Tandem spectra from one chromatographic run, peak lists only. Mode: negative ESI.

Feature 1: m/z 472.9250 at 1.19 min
strong (>30%): 353.052
medium (5-30%): 80.918 129.053 163.894 165.895 182.820 354.048 371.054 391.001
weak (<5%): 59.016 61.987 78.914 180.823 211.064

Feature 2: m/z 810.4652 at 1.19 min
strong (>30%): 716.516 810.473
medium (5-30%): 78.922 80.918 253.219 353.054 714.471 714.554 717.513
weak (<5%): 80.910 255.226 281.237 319.036 353.028

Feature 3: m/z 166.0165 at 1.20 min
strong (>30%): 61.990 79.958 80.918
medium (5-30%): 45.994 92.027 166.016
weak (<5%): 80.966 108.019 136.015 136.041 150.018

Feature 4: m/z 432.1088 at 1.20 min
strong (>30%): 78.918 129.058 158.844
medium (5-30%): 59.010 61.986 209.117 281.110 375.033
weak (<5%): 79.956 80.910 80.962 136.044 169.042 222.156

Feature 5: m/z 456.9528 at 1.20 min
strong (>30%): 353.046 375.022
medium (5-30%): 354.048 355.053
weak (<5%): 78.919 79.955 93.029 129.058 351.941 355.021

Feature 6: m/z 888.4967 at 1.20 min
strong (>30%): 129.056
medium (5-30%): 744.535 744.562
weak (<5%): 129.019 130.054 353.041 354.045 716.497 744.509 792.536 794.531 794.555 794.602 888.503

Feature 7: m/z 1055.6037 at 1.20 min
strong (>30%): 888.628
medium (5-30%): 129.053 353.038 744.551 744.589 794.543 888.566 889.605 889.630 889.663 1055.606
weak (<5%): 353.020 716.516 745.540

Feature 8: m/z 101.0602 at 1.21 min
strong (>30%): 83.930

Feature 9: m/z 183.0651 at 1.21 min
strong (>30%): 78.918 80.918
medium (5-30%): 95.016 101.062 139.078
weak (<5%): 41.998 57.032 59.010 67.013 80.961 95.032 101.928 109.013 123.009

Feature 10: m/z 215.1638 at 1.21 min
strong (>30%): 59.015 61.987 78.918 80.914 80.922 96.960 101.060 139.076 155.058 169.157

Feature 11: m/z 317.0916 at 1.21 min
strong (>30%): 59.016 61.984 78.917 96.961 116.930 125.037 128.051 165.058 194.903

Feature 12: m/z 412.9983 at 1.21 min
strong (>30%): 353.046
medium (5-30%): 78.917 93.032 195.039 289.082 375.028
weak (<5%): 59.016 79.955 80.918 96.964 197.057 273.087 289.098 354.050

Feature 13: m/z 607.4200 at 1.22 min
strong (>30%): 59.013 353.044
medium (5-30%): 78.912 119.027 375.030 376.035 455.227

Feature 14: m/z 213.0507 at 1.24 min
strong (>30%): 78.916 79.956 96.960 123.035 129.053 131.061 153.028
medium (5-30%): 45.995 66.002 110.973 133.050 144.038 150.022 151.041

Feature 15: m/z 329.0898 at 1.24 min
strong (>30%): 61.987 80.916 129.055 199.025 221.154
medium (5-30%): 59.010 89.023 177.062 199.124 236.096 248.736 250.723 269.247 271.215

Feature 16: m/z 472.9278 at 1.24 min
strong (>30%): 353.044
medium (5-30%): 129.055 165.897 182.824 354.050 355.040 371.047 375.028 390.996
weak (<5%): 78.917 80.912 163.901 273.050 280.260

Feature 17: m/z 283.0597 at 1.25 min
strong (>30%): 41.998 59.014 61.988 78.919 80.917 96.958 115.041 129.056 131.057 154.855 178.841 180.833 240.066 265.071

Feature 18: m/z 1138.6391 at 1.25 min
strong (>30%): 353.057
medium (5-30%): 146.962 281.091 283.255 354.066
weak (<5%): 165.896 182.824 281.103 375.019 1078.560 1135.054

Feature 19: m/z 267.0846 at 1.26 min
strong (>30%): 115.038 129.061
medium (5-30%): 59.010 71.050 78.921 80.917 91.059 96.956 98.953 98.958 123.080 137.021 151.037 166.023

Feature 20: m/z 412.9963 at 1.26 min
strong (>30%): 78.921 80.919 353.041 375.030 377.036
medium (5-30%): 59.016 74.027 129.054 165.893 213.083 309.172 325.133 354.050 375.003

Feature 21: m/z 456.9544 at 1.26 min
strong (>30%): 353.043
medium (5-30%): 354.055 355.053 375.030

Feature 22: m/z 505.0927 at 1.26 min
strong (>30%): 353.049 375.027
medium (5-30%): 376.035
weak (<5%): 78.922 129.056 163.895 353.136 354.045

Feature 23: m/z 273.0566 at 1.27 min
strong (>30%): 41.996 66.035 78.916 80.913 82.033 96.957 110.023 129.056 273.059
medium (5-30%): 59.010 61.985 111.018 121.025 156.979

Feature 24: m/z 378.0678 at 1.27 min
strong (>30%): 78.918
medium (5-30%): 59.013 61.991 80.914 93.033 96.958 129.053 160.848 198.981 221.158 236.094 236.107 277.023 293.174

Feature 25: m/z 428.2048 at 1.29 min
strong (>30%): 353.046
medium (5-30%): 59.016 93.032 129.058 195.046 273.094
weak (<5%): 61.987 79.958 80.918 271.066 289.089 298.991 354.047 354.063

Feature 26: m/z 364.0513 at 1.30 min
strong (>30%): 78.916 129.053 130.059
medium (5-30%): 59.015 61.987 80.913 138.876 146.960 163.897 166.104 169.097 280.248

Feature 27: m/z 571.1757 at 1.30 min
strong (>30%): 267.081 281.107 375.027
medium (5-30%): 80.913 129.048 129.059 195.097 236.102 255.114 267.095 271.068 353.048 376.029

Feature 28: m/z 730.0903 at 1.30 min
strong (>30%): 241.219 255.231 267.230 281.242 281.256 353.040 730.085
medium (5-30%): 129.053 241.205 253.221 254.228 354.047 375.027 492.347

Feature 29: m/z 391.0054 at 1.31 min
strong (>30%): 61.990 74.005 80.967 129.054 255.233 271.075 271.094
medium (5-30%): 57.976 59.013 78.918 80.922 116.930 195.101 236.102

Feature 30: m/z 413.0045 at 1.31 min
strong (>30%): 78.919 80.919 353.051 375.027 375.046
medium (5-30%): 61.985 73.999 129.056 146.958 165.891 325.128 335.305 379.306 390.998

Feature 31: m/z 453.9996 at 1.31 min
strong (>30%): 353.043
medium (5-30%): 375.035
weak (<5%): 80.917 93.040

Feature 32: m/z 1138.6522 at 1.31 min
strong (>30%): 353.048 1138.649
medium (5-30%): 375.030

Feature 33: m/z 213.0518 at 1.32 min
strong (>30%): 45.995 78.921 96.961 129.062 144.041 153.028
medium (5-30%): 41.998 59.015 65.995 80.915 151.071 152.035 181.020 183.042

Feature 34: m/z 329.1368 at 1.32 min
strong (>30%): 80.919 129.058 221.157 236.100
medium (5-30%): 59.011 171.102 201.043 217.039 293.162 309.196 311.228

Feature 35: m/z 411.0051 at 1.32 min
strong (>30%): 353.048 375.019
medium (5-30%): 78.916 80.917 129.051 281.089 333.289 375.057 377.267
weak (<5%): 93.035 195.115 209.104 211.112 251.181

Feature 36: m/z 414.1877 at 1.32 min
strong (>30%): 59.012 78.917 80.915 115.037 129.051 192.045 353.040 353.059 375.024 376.037
medium (5-30%): 80.925 152.075 183.082 298.991

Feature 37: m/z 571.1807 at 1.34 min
strong (>30%): 129.059 139.073 267.083 281.100 353.056
medium (5-30%): 80.907 101.056 109.021 163.897 255.107

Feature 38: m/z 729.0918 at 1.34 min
strong (>30%): 353.048
medium (5-30%): 80.919 253.210 253.221 267.074 279.228 281.242 282.258 354.063 375.014 375.033 464.313 465.304
weak (<5%): 241.214

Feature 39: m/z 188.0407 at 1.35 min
strong (>30%): 41.999
medium (5-30%): 59.025 61.989 160.029
weak (<5%): 63.959 79.956 96.958 102.030 117.039 131.038 161.035

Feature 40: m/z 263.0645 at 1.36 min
strong (>30%): 111.018
medium (5-30%): 41.997
weak (<5%): 59.014 61.987 78.921 79.965 80.917 129.048

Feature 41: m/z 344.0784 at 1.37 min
strong (>30%): 61.983 72.992 78.919 79.959 80.917 92.028 93.031 108.043 111.011 140.039 152.082 166.027 170.034 266.237

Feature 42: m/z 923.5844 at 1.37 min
strong (>30%): 129.053 163.896 165.895 923.598
medium (5-30%): 115.040 119.945 135.920 162.938 163.031 164.039 192.028 745.559 770.527 771.534

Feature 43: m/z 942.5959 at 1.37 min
strong (>30%): 129.056 183.058 798.588 798.604 923.594 923.619 923.671 942.608
medium (5-30%): 121.942 130.062 182.822 211.053 770.539 770.586

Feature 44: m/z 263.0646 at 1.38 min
strong (>30%): 111.023
medium (5-30%): 41.998
weak (<5%): 61.989 79.956 80.915 80.965 115.041 129.059 132.997 178.054

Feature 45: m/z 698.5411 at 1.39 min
strong (>30%): 253.223 279.235 536.495
medium (5-30%): 59.016 71.015 89.023 101.024 113.024 119.033 129.053 149.046 161.044 179.059 281.242

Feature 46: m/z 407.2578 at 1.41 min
strong (>30%): 78.961 110.984 167.009 239.243 407.257
medium (5-30%): 61.987 111.020 129.058 375.229
weak (<5%): 59.012 74.008 96.958 115.047 137.001

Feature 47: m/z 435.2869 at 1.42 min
strong (>30%): 375.027 435.285
medium (5-30%): 78.918 78.957 110.984 115.041 129.059 130.056 167.009 267.265 351.047 376.035 403.257
weak (<5%): 59.017

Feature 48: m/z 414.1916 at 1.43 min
strong (>30%): 99.007 129.055
medium (5-30%): 59.011 59.017 80.914 111.018 111.024 115.038 130.057 139.075 139.081 152.089 354.048 376.024

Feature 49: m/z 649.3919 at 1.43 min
strong (>30%): 158.029 174.054 229.131 255.107 273.113 375.033 440.287 534.298 534.327 571.382 571.402 572.423 649.388

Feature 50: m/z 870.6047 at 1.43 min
strong (>30%): 111.018 796.588
medium (5-30%): 61.990 129.058 774.538 820.577 870.592
weak (<5%): 41.998 112.021 307.265 571.415 698.557 726.533 744.547

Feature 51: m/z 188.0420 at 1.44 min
strong (>30%): 42.001
medium (5-30%): 59.014 59.028 102.030 141.871 160.026 170.043

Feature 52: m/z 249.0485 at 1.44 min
strong (>30%): 61.990 78.916 96.956 96.965 111.017 129.051 148.001 167.846
medium (5-30%): 79.955 80.913 80.961 120.010 134.010 177.998

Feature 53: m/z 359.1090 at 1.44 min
strong (>30%): 59.015 61.988
medium (5-30%): 129.051 147.006 228.942 228.955 281.259

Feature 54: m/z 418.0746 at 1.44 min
strong (>30%): 59.014 61.988 74.005 129.053 192.050 282.251
medium (5-30%): 59.021 115.041 121.033 129.059 148.027 193.052 265.153 266.145

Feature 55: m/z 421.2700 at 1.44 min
strong (>30%): 61.987 80.917 110.987 129.058 167.015 421.267
medium (5-30%): 59.013 78.953 80.961 115.041 116.925 167.006 192.048 307.270

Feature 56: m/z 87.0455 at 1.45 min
strong (>30%): 41.002

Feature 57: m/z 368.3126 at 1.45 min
strong (>30%): 59.014 129.056 130.088

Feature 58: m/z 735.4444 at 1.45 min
strong (>30%): 110.980 129.053 281.096 433.256 433.332 657.444 657.473 661.515 685.560 735.434

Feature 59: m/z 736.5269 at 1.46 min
strong (>30%): 61.987 301.216 301.226 303.231 658.468 661.522 662.458 687.511 736.535
medium (5-30%): 227.195 253.205 255.226 281.093 657.437

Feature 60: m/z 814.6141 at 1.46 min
strong (>30%): 111.020 129.059 705.515 730.530 740.511 741.497
medium (5-30%): 115.035 254.226 412.774 662.455 687.548 729.532 736.497 736.532

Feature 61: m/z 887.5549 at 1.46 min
strong (>30%): 129.056
medium (5-30%): 130.062 742.542 743.554 744.539 887.560
weak (<5%): 111.020 115.040 740.499 744.562 757.535 793.545 814.510 814.574

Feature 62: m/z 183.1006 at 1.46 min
strong (>30%): 139.076
medium (5-30%): 57.032 101.059 109.018 111.045 123.012
weak (<5%): 42.000 61.984 64.023 78.919 80.917 83.049 95.008 95.021

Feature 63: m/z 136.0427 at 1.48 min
strong (>30%): 61.991 100.929 108.052 109.943
medium (5-30%): 66.005 79.954 80.960 80.967

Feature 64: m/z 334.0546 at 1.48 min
strong (>30%): 61.986 74.007 75.013 79.958 108.046 115.043 136.038
medium (5-30%): 75.004 80.965 129.053 136.044 163.892 166.011 166.050

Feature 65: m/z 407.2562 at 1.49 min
strong (>30%): 78.959 110.987 167.010 239.239 407.260
medium (5-30%): 59.017 115.038 129.058 192.048 237.233 375.221
weak (<5%): 61.989 74.007 78.911

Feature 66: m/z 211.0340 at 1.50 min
strong (>30%): 59.014 129.056 135.017
medium (5-30%): 41.998 61.991 65.996 78.959 79.958 83.013 94.978 97.026 109.017 123.029 149.101

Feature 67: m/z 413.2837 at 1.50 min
strong (>30%): 61.989 116.044 129.053 335.308 353.057 355.037 367.302 375.030 377.022 377.038
medium (5-30%): 59.011 80.913 93.036 115.037

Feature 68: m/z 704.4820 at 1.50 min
strong (>30%): 241.212 255.220 255.233 671.462
medium (5-30%): 168.039 227.195 253.219 253.228 254.213 256.233 376.231 451.236 466.290 480.296

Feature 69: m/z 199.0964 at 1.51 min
strong (>30%): 116.927
medium (5-30%): 41.998 59.011 61.986 61.990 69.034 71.050 73.028 78.917 99.922 99.932 111.083 115.035 121.008

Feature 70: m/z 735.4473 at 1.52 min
strong (>30%): 657.441 661.526 685.516 735.457
medium (5-30%): 61.990 158.020 181.160 301.223 302.219 303.222 304.230 620.383 661.450 662.462

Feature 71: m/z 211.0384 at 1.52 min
strong (>30%): 59.012 65.994 67.004 106.024 107.038 108.045 115.040 121.048 122.063 123.013 129.053 129.085 150.058 153.022

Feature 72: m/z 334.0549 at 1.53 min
strong (>30%): 41.998 59.013 61.988 74.008 80.914 115.037 115.047 166.097 172.064 192.030 193.054

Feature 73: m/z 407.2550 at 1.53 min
strong (>30%): 78.959 110.984 134.047 167.009 239.237 407.259
medium (5-30%): 59.015 61.988 129.054 240.244 375.223
weak (<5%): 104.973 115.037 237.207

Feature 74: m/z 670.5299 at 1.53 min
strong (>30%): 110.984 167.006 239.228 239.239 407.245 508.468 670.533
medium (5-30%): 119.034 129.054 179.053 390.993 432.245

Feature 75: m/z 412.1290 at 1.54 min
strong (>30%): 115.040
medium (5-30%): 353.048 354.052 375.033 376.027
weak (<5%): 59.017 61.987 71.051 98.028 115.015 187.099 212.065 334.290 355.055

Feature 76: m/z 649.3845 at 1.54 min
strong (>30%): 255.109 571.411
medium (5-30%): 114.038 155.080 174.053 185.115 186.120 229.140 353.054 453.376 534.310 572.392 605.296 619.350

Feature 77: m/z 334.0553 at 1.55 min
strong (>30%): 74.008 75.008 80.968 115.040 129.054 138.057 166.096
medium (5-30%): 61.984 79.956 116.931 121.023 134.044 193.046 196.068

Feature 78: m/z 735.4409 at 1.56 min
strong (>30%): 657.481
medium (5-30%): 114.041 134.047 255.110 301.214 303.234 526.360 576.400 620.372 658.447 658.468 661.424 661.515 661.544

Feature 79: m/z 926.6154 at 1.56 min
strong (>30%): 141.017
medium (5-30%): 59.013 129.054 165.898 167.004 180.027 301.226 303.219 657.434 657.477 662.487 735.552 770.581 852.589

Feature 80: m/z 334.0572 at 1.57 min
strong (>30%): 61.985 74.010 115.040 129.056 134.045 193.054
medium (5-30%): 59.019 74.003 79.956 80.965 138.014 166.088 166.104 196.056

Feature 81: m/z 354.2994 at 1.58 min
strong (>30%): 79.956 93.036 274.093
medium (5-30%): 80.965 94.040 180.066 184.049 195.044 196.040 197.051 272.076 273.092 290.090 326.056

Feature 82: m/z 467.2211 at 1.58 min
strong (>30%): 354.047
medium (5-30%): 79.960 129.056 185.065 272.078 273.099 274.077 274.100 290.093 355.042
weak (<5%): 59.015 61.987 74.004 80.917

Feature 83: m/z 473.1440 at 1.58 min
strong (>30%): 59.017 61.989 129.053 134.049 322.072 353.046 375.033 390.992 391.009
medium (5-30%): 94.928 115.040 116.928 135.046 211.055

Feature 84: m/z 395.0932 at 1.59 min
strong (>30%): 59.011 130.086 283.078

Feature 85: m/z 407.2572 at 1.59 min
strong (>30%): 110.987 167.013 239.237 407.254
medium (5-30%): 59.012 78.957 104.975 240.237 375.226
weak (<5%): 41.996 129.054 187.016 375.239

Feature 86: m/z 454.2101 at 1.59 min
strong (>30%): 134.049 157.085 157.124 353.051
medium (5-30%): 61.990 78.919 80.915 129.053 129.061 167.008 273.082 354.039 391.009 433.326

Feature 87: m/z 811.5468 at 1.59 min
strong (>30%): 353.048 354.058 717.508 811.540
medium (5-30%): 115.040 157.083 281.237 699.463 716.515 729.489 759.539

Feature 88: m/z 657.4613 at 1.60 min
strong (>30%): 657.458
medium (5-30%): 129.054 137.070 211.131 253.203 255.112 375.027 375.234 377.240 519.362 519.384 539.409 539.428 580.425

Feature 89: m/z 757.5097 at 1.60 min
strong (>30%): 59.012 253.219 255.224 267.239 268.233 269.248 279.231 281.258 282.254 492.312 493.342 539.415 657.458 697.532

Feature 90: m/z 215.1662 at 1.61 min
strong (>30%): 59.016 61.991 79.961 96.960 107.051
medium (5-30%): 71.050 80.918 99.006 99.929 116.930 132.996 135.046 141.125 155.059

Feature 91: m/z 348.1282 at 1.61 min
strong (>30%): 59.012 129.053
medium (5-30%): 61.984 268.092

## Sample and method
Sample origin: Homo sapiens
Mass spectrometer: ABI Sciex 6600 TripleTOF
Sample: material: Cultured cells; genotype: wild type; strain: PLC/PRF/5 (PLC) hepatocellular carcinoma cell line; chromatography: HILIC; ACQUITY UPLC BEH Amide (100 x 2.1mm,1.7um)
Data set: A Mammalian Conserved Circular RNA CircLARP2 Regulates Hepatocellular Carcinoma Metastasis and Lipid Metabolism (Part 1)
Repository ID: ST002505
